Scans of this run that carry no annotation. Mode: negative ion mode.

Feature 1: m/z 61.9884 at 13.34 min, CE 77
45.9935 67
61.9884 999

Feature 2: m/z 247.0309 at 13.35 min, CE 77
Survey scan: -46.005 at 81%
64.9527 235
77.0109 876
124.0198 999
234.2008 125

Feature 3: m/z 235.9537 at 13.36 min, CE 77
50.5437 453
59.0141 999
127.3352 517
185.9761 507
219.9762 426

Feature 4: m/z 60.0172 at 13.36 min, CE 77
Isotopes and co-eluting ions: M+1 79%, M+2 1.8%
60.0173 999

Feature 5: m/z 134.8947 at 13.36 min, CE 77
52.4873 15
77.1738 15
99.9258 109
134.8948 999

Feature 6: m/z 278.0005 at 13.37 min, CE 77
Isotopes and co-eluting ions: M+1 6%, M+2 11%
61.5318 501
61.9885 999
62.5466 610
64.7541 478
84.1716 584
101.4816 480
107.3068 494
167.6518 453
205.1662 534

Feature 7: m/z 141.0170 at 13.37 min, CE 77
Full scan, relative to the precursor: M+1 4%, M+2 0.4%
59.0139 999
141.0176 12

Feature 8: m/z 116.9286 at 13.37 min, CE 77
73.0294 114
79.0470 18
99.9259 391
116.9287 999

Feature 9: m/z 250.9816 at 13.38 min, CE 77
58.8618 745
70.9250 794
126.6684 815
134.8038 825
141.5079 999
175.6854 911
184.3817 845
191.5562 776

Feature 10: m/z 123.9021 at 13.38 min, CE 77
42.0948 60
43.6645 61
54.5535 57
60.6281 61
66.0350 66
94.0302 73
94.4395 60
123.9021 999

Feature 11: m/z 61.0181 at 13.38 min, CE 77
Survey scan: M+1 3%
61.0181 999

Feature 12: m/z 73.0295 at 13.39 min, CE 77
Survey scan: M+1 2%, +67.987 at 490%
58.7639 52
73.0296 999

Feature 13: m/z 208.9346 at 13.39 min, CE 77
49.7757 933
76.4355 999
91.7205 933
177.4737 974

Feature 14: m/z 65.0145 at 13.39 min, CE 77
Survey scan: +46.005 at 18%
65.0146 999

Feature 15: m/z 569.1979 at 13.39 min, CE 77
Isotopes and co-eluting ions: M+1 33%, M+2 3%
85.9345 253
216.0995 282
325.1302 433
395.2371 243
436.1579 420
569.1965 999

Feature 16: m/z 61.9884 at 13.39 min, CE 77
45.9935 69
61.9884 999

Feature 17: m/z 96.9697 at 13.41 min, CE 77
76.9702 34
78.9592 999
79.9574 239
96.9697 292

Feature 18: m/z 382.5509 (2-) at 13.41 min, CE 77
104.1539 606
122.0773 538
134.0477 999
474.2663 588
501.6848 543
753.2075 588

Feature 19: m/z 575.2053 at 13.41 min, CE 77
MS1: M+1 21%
134.9932 198
183.2770 164
218.2908 168
375.1272 449
575.2041 999

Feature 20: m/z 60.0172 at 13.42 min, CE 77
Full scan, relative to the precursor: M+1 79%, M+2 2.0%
60.0173 999

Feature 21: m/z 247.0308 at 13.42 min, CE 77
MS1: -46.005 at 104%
64.9527 330
77.0109 774
120.1214 177
124.0197 999
221.8279 169

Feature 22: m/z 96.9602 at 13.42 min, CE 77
78.9591 719
79.9574 240
96.9603 999

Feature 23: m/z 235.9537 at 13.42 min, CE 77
56.6449 418
59.0140 999
66.5418 541
68.4337 479
92.6190 429
140.4619 460
172.3598 563
197.4612 515

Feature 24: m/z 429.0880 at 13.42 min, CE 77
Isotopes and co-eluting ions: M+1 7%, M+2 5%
82.0746 432
97.0415 480
128.0354 999
179.8054 504
202.9286 569
272.9188 440

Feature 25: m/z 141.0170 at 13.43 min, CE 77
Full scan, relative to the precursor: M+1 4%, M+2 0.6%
59.0139 999

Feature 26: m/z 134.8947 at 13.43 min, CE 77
40.7904 10
44.1441 12
49.7231 11
99.9259 163
134.8948 999

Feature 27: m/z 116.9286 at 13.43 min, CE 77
48.9827 14
54.9152 13
55.9619 11
73.0297 101
99.9260 233
116.9287 999

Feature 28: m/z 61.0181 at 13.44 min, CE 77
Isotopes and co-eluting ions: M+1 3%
61.0181 999

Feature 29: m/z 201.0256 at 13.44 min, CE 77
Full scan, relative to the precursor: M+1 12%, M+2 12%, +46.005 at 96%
45.2311 45
51.1758 40
54.1228 44
54.2664 45
59.0139 999
67.7434 46
85.3378 48
157.0363 58
160.4776 45

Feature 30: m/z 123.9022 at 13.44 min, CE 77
49.2658 74
52.2501 55
57.6757 59
68.7646 60
123.9021 999

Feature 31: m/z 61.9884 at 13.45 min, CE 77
45.9935 68
61.9884 999

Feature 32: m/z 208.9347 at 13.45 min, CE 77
59.2940 999
111.5978 763

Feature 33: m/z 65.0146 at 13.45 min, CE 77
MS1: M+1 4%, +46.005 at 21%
63.4945 36
65.0146 999

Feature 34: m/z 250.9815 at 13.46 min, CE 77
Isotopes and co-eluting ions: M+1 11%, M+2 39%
87.7586 803
106.9830 658
110.1683 703
139.7308 679
188.9867 999

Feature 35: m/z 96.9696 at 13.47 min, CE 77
78.9592 521
79.9575 999

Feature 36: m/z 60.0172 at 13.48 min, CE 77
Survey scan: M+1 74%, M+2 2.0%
60.0173 999

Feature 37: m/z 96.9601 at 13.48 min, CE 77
78.9592 96
79.9574 278
96.9602 999

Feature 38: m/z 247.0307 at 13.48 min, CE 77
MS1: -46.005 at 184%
64.9526 648
77.0108 999
124.0201 808
154.9320 248

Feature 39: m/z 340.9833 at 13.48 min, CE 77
53.1778 839
55.7006 742
60.3712 790
98.9563 912
116.9287 939
234.9935 999

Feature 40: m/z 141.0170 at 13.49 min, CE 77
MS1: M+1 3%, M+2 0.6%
59.0139 999
95.9845 12

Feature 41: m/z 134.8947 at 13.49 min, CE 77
54.0167 8
99.9260 143
134.8948 999

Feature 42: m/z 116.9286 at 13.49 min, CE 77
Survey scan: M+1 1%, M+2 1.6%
73.0297 83
99.9259 352
116.9287 999

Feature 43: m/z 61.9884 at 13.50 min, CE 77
45.9935 68
61.9884 999

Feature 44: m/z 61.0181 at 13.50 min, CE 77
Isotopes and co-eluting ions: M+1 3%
51.9635 6
61.0181 999

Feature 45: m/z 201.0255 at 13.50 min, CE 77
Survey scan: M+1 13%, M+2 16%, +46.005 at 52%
59.0139 999
73.8807 31
157.0367 38

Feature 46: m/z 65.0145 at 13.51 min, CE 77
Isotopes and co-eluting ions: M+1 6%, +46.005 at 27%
65.0146 999

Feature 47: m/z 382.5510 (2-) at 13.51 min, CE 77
85.5580 896
88.2788 887
104.6046 945
134.0477 941
225.7669 876
494.6098 832
664.3902 999

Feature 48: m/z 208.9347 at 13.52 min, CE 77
54.1303 784
55.4394 771
89.7733 864
92.8064 784
95.1455 999
163.1961 757
171.9703 781
199.7117 782

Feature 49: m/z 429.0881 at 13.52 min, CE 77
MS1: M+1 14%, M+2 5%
101.9616 456
114.0866 470
128.0354 999
143.0468 729
172.2250 459

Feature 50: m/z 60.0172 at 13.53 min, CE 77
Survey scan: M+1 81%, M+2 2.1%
60.0173 999

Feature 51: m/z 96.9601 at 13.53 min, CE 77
40.9151 6
67.0170 7
68.9642 7
76.9704 11
78.9592 247
79.0908 7
79.9574 231
96.9602 999

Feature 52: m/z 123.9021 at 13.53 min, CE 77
41.0145 91
49.0400 50
53.6240 66
123.9023 999

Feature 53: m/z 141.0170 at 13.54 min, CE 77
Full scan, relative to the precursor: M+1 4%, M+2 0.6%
59.0139 999

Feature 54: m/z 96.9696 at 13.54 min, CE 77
78.9591 999
79.9575 881

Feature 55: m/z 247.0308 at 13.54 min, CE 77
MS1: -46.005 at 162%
58.9128 289
64.9527 472
77.0110 999
124.0195 999
179.0115 302
189.9025 307

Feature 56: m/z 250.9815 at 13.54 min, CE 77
69.3121 802
88.4379 999
115.6870 884
232.2176 949

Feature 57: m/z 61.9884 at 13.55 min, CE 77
45.9935 70
61.9884 999

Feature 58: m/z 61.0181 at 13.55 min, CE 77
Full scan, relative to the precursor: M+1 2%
61.0181 999

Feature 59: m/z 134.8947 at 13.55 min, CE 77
99.9260 119
100.8578 9
134.8948 999

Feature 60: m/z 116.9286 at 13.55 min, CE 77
73.0296 82
81.1130 12
99.9259 370
116.9287 999

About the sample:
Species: Escherichia coli
Acquired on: Thermo Orbitrap Exploris 240
Time: 2 h
Strain: clinical isolate
Material: bacterial cell pellet
Dose: 4x MIC
Study: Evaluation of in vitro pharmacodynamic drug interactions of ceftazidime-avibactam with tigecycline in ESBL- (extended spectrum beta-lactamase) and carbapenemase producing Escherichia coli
